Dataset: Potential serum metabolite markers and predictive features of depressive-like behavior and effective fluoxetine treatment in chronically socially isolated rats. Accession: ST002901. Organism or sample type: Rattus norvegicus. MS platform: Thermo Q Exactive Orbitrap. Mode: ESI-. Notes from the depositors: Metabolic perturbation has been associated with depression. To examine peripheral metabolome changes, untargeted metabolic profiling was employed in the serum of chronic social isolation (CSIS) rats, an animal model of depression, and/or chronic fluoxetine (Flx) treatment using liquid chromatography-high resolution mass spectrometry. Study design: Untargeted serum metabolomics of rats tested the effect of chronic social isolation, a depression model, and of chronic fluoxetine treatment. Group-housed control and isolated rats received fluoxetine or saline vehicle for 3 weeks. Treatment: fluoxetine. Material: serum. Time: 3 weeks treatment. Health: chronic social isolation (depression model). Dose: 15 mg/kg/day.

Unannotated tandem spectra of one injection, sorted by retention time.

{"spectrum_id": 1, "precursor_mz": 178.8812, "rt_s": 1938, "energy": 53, "peaks": [[158.556,1000],[57.088,891],[61.738,828],[56.701,773],[55.214,674]]}

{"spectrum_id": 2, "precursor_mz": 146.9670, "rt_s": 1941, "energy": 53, "peaks": [[61.988,1000],[123.774,38],[84.973,33],[61.120,29],[61.101,29],[95.351,29],[93.750,28],[83.723,27],[80.354,27]]}

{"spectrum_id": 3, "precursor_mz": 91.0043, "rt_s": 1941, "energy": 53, "peaks": [[70.462,1000],[56.960,923],[86.755,884],[55.390,782]]}

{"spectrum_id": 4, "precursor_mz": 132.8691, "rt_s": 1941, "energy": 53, "peaks": [[132.869,1000],[53.226,99],[77.496,91],[58.747,81]]}

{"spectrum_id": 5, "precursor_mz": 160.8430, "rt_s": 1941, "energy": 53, "peaks": [[160.843,1000],[143.045,414],[87.094,408],[68.000,403],[66.964,330]]}

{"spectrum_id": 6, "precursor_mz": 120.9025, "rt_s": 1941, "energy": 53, "peaks": [[105.368,1000],[95.404,999],[88.989,890],[83.207,799],[58.979,756],[52.625,729],[62.330,719],[53.943,690],[57.137,677]]}

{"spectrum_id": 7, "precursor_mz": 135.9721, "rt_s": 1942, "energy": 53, "peaks": [[134.236,1000],[117.277,914],[98.330,911],[73.191,851],[91.974,836],[93.311,823]]}

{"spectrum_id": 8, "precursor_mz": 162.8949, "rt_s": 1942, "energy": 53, "peaks": [[61.988,1000],[133.143,927],[59.055,692]]}

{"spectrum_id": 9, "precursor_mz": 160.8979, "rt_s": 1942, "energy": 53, "peaks": [[58.677,1000],[153.298,941],[128.322,917],[75.971,840],[69.226,835],[90.197,822]]}

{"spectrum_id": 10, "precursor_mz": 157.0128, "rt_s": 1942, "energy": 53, "peaks": [[150.358,1000],[105.818,959],[130.839,934],[67.935,879],[86.080,878],[69.639,867],[53.513,698]]}

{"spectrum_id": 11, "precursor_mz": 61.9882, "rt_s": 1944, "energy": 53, "peaks": [[61.988,1000]]}

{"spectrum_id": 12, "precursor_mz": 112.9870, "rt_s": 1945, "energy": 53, "peaks": [[68.996,1000],[80.149,133],[86.525,130],[94.288,115],[60.317,107],[59.272,106]]}

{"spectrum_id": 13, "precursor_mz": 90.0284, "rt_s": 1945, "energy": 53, "peaks": [[90.029,1000],[82.169,284],[79.113,275],[56.894,260]]}

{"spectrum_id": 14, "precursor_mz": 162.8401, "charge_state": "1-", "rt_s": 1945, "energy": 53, "peaks": [[162.840,1000],[61.988,809],[71.096,533],[157.080,492],[53.910,486]]}

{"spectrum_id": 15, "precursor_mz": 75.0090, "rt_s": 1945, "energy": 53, "peaks": [[75.009,1000],[69.056,319],[64.057,295]]}

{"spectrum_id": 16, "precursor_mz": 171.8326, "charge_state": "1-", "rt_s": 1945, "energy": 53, "peaks": [[136.864,1000],[129.220,730],[145.229,697],[104.609,682],[117.353,670],[77.236,604],[84.786,604],[136.736,602],[51.402,565],[56.229,553]]}

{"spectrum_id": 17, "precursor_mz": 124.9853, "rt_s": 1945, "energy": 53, "peaks": [[116.501,1000],[56.830,880],[114.438,837],[79.001,809],[59.348,783]]}

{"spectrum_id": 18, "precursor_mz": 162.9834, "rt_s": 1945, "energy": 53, "peaks": [[61.988,1000],[120.774,652],[125.438,587],[100.503,563],[88.659,554],[112.164,552],[53.453,497],[64.223,492],[52.146,486]]}

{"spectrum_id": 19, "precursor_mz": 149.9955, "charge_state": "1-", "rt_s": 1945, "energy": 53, "peaks": [[80.960,1000],[116.158,971],[76.201,966],[69.708,951],[70.521,862],[51.206,801]]}

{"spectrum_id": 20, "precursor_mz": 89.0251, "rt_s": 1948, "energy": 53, "peaks": [[89.025,1000],[71.014,36],[87.009,18]]}

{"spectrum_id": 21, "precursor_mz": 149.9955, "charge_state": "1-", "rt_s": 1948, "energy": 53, "peaks": [[106.006,1000],[139.243,870],[149.996,832],[51.361,663],[76.113,644],[79.247,599],[103.514,544],[50.525,468]]}

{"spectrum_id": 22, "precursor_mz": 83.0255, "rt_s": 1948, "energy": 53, "peaks": [[83.025,1000],[79.985,387],[52.600,364],[62.663,347],[64.449,336],[52.069,313],[63.782,313],[52.729,302],[52.790,281],[50.449,274],[50.297,264]]}

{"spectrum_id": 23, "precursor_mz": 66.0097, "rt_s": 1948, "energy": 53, "peaks": [[66.010,1000],[55.611,43],[59.165,37],[57.740,34]]}

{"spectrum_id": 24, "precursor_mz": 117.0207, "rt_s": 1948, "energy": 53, "peaks": [[99.927,1000],[73.030,351],[91.975,310],[62.979,130]]}

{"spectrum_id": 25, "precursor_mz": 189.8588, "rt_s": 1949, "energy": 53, "peaks": [[114.437,1000],[89.702,927],[64.840,799],[90.202,774],[89.725,762],[73.302,760],[59.142,697],[50.728,669],[50.320,667],[63.912,659],[58.593,650],[50.427,603]]}

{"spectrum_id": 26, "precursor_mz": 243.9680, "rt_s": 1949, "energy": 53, "peaks": [[99.927,1000],[91.976,335],[61.989,287],[242.019,265],[105.994,263],[220.865,256],[133.029,234],[106.020,229],[65.899,212],[60.912,202]]}

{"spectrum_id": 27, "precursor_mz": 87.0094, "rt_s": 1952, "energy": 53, "peaks": [[64.336,1000],[68.501,987],[74.762,973],[51.704,836],[55.826,832],[52.060,828]]}

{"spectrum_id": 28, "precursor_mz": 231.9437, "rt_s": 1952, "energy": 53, "peaks": [[61.988,1000],[127.261,563],[60.675,497],[73.747,437],[63.655,428]]}

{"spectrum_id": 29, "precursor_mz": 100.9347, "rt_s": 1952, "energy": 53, "peaks": [[100.934,1000],[85.166,983],[89.465,701],[89.459,628],[69.271,626]]}

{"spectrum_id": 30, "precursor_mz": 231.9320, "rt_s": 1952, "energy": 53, "peaks": [[61.988,1000],[146.184,562],[80.390,549],[215.197,549],[70.438,519],[89.190,504],[70.625,482],[60.180,471]]}

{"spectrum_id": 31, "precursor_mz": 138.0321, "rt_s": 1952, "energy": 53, "peaks": [[83.045,1000],[97.945,882],[91.974,878],[71.954,862],[52.991,680]]}

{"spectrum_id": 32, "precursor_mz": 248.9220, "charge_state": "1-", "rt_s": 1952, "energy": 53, "peaks": [[99.927,1000],[117.065,977],[169.139,950],[215.785,871],[61.045,824]]}

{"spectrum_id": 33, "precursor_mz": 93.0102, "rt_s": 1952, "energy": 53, "peaks": [[93.010,1000],[84.995,712],[51.941,668],[69.032,651]]}

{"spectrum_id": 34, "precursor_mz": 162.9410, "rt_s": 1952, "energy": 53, "peaks": [[61.988,1000],[121.319,538],[76.415,478],[76.978,407],[53.215,406],[61.364,401]]}

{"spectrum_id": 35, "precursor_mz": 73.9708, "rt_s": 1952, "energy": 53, "peaks": [[55.754,1000],[57.879,985]]}

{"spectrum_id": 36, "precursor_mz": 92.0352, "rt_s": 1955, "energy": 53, "peaks": [[92.035,1000],[62.499,280],[73.944,271],[59.288,268],[59.044,256]]}

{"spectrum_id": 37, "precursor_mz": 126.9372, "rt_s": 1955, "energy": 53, "peaks": [[82.947,1000],[62.072,427],[103.857,373],[121.835,348],[52.047,333],[53.033,260]]}

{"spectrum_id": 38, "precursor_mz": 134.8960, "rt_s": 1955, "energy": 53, "peaks": [[134.896,1000],[99.927,752],[78.961,340]]}

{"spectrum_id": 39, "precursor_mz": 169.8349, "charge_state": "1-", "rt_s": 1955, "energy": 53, "peaks": [[134.867,1000],[132.868,364],[134.045,188],[52.074,136]]}

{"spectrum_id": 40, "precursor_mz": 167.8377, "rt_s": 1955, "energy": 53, "peaks": [[132.869,1000],[75.293,212],[84.487,210],[79.443,194],[80.258,189]]}

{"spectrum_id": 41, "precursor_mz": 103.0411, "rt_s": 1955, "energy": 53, "peaks": [[76.491,1000],[74.837,848],[63.268,791]]}

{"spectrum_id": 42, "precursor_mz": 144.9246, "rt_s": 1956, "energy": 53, "peaks": [[127.176,1000],[118.407,923],[105.199,881],[111.926,803]]}

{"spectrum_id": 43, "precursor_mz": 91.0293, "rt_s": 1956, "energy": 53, "peaks": [[75.827,1000],[63.484,821],[71.211,807]]}

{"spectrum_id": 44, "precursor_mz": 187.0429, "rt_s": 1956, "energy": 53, "peaks": [[115.022,1000],[62.069,751],[187.042,735],[91.975,585]]}

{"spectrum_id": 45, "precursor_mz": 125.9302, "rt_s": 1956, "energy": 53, "peaks": [[87.842,1000],[113.117,906],[115.027,847],[94.489,787],[88.516,780],[64.628,772],[69.103,747],[54.749,708],[53.738,635]]}

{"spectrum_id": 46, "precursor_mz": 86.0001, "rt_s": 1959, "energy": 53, "peaks": [[86.000,1000],[64.206,221]]}

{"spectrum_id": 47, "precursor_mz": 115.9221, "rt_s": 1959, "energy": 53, "peaks": [[79.968,1000],[91.976,926],[58.096,921],[56.153,785],[64.220,742]]}

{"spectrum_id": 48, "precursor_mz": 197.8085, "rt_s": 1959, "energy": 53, "peaks": [[162.840,1000],[197.809,563],[160.842,433],[109.086,424],[66.088,284]]}

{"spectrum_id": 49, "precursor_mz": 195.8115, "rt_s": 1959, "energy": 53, "peaks": [[160.843,1000],[164.717,253],[151.992,249],[63.240,240]]}

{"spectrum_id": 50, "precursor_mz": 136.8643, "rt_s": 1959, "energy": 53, "peaks": [[136.865,1000],[93.035,732],[84.227,499],[104.483,424],[57.420,412],[54.784,410],[54.101,397],[66.143,391],[54.194,385],[50.257,381]]}

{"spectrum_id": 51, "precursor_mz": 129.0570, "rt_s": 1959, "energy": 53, "peaks": [[98.460,1000],[51.220,809]]}

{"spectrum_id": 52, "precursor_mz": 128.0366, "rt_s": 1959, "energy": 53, "peaks": [[95.041,1000],[91.973,978],[73.329,924],[53.201,909],[102.941,886],[57.492,851],[59.567,841]]}

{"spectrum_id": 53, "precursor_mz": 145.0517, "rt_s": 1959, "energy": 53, "peaks": [[54.049,1000],[136.854,857],[120.120,841],[79.930,799]]}

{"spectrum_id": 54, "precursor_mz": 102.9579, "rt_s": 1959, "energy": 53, "peaks": [[72.628,1000],[56.929,937],[59.802,917]]}

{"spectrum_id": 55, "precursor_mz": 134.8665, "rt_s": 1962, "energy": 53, "peaks": [[134.867,1000],[99.927,195],[63.026,91]]}

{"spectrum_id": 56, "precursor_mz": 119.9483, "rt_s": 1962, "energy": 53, "peaks": [[61.988,1000],[91.975,52],[94.677,49],[59.368,43],[67.966,42],[64.840,39],[65.262,38],[53.429,36],[59.206,36]]}

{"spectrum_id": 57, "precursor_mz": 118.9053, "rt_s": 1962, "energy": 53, "peaks": [[111.407,1000],[80.105,848],[83.417,792],[56.720,757],[68.919,735]]}

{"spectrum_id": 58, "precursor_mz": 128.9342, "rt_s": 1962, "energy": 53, "peaks": [[54.538,1000],[84.943,956],[70.120,875],[56.346,849]]}

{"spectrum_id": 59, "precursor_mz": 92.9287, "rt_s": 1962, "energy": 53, "peaks": [[71.179,1000],[78.942,916],[50.907,907],[54.847,851],[59.555,841],[79.812,828],[51.470,690]]}

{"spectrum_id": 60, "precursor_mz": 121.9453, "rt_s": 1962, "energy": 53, "peaks": [[61.988,1000],[81.902,143],[67.209,137],[87.108,137],[106.230,135],[73.243,126],[62.166,120],[51.696,106]]}
